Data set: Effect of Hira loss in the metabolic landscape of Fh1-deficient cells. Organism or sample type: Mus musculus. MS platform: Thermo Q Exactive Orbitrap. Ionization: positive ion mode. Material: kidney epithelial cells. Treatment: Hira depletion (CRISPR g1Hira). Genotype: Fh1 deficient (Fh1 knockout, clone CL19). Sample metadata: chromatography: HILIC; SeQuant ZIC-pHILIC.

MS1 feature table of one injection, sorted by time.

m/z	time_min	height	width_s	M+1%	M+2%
151.087	12.54	2.5e5	8	-	-
86.096	12.54	2.5e5	36	-	-
122.081	12.54	2.4e5	20	-	-
427.095	12.55	9.2e5	10	20	-
146.081	12.55	3.7e5	33	-	-
198.113	12.55	2.8e5	12	-	-
110.060	12.55	2.1e5	13	-	-
87.055	12.55	2.1e5	12	-	-
98.984	12.57	5.8e5	16	-	-
158.081	12.57	5.2e5	278	-	-
149.117	12.57	2.7e5	9	-	-
364.065	12.57	2.5e5	13	-	-
220.182	12.59	2.2e5	7	-	-
225.015	12.61	5.6e5	12	-	-
225.134	12.61	3.5e5	63	-	-
261.037	12.63	9.6e5	8	-	-
243.026	12.63	6.8e5	9	-	-
127.039	12.63	4.7e5	10	-	-
283.018	12.63	3.8e5	9	-	-
374.106	12.63	2.7e5	7	-	-
278.063	12.65	6.4e5	10	-	-
212.175	12.65	2.6e5	14	-	-
323.174	12.65	2.3e5	12	-	-
509.006	12.67	1.0e6	22	-	-
212.069	12.67	3.8e5	13	-	-
396.167	12.67	2.2e5	7	-	-
280.162	12.67	2.1e5	8	-	-
212.121	12.69	2.4e5	37	-	-
212.131	12.69	2.3e5	30	-	-
164.067	12.69	2.2e5	16	-	-
336.147	12.71	2.1e5	10	-	-
442.146	12.73	1.1e6	9	9	-
169.097	12.73	3.0e5	24	-	-
216.094	12.73	2.7e5	10	-	-
537.165	12.73	2.2e5	7	-	-
88.076	12.75	1.7e6	19	-	-
195.088	12.75	6.9e5	258	-	-
168.069	12.75	4.4e5	51	-	-
525.029	12.75	4.1e5	16	-	-
172.097	12.75	3.1e5	17	-	-
